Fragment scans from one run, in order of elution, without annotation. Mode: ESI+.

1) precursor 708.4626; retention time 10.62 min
VS > 60 %:
708.461
M 5–25 %:
144.076
W ≤ 5 %:
133.087,221.139

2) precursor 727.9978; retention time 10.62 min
VS > 60 %:
133.086,144.077,311.300
S 25–60 %:
221.135

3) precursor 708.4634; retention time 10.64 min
VS > 60 %:
708.462
W ≤ 5 %:
133.085,144.077,166.090,184.077,377.214,421.242

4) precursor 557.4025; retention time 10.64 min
VS > 60 %:
557.403
M 5–25 %:
199.170,227.201,255.232,256.236,283.263,284.264,311.293
W ≤ 5 %:
200.171,228.204,312.298,554.515,555.421,555.521

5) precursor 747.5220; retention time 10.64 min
VS > 60 %:
747.521
W ≤ 5 %:
184.076,745.499

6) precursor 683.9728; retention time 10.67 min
VS > 60 %:
144.078,177.114,188.104,377.216
S 25–60 %:
133.085,166.091,221.140,283.265,289.168,311.300,680.436,681.455

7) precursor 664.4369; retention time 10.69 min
VS > 60 %:
664.436
W ≤ 5 %:
133.087,144.076,166.090,177.112,188.104,297.278,311.295,377.219,661.471,662.475

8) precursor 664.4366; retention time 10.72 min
VS > 60 %:
664.437
M 5–25 %:
144.076,311.293,661.476
W ≤ 5 %:
177.112

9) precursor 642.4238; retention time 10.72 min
VS > 60 %:
642.423
W ≤ 5 %:
144.078,283.260,377.212

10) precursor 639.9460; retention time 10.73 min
VS > 60 %:
144.075,177.110
S 25–60 %:
133.083,166.092,188.105,210.117,311.295
M 5–25 %:
221.139,377.211

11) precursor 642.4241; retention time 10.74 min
VS > 60 %:
642.423
W ≤ 5 %:
144.077,166.089,177.114,188.103,421.241

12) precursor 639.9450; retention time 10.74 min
VS > 60 %:
133.085,144.076,166.090,177.113,221.140,232.128,333.185

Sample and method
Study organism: Homo sapiens
MS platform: maXis
This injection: material: child mattress dust; health: asthma
Dataset: Mattress Dust
Repository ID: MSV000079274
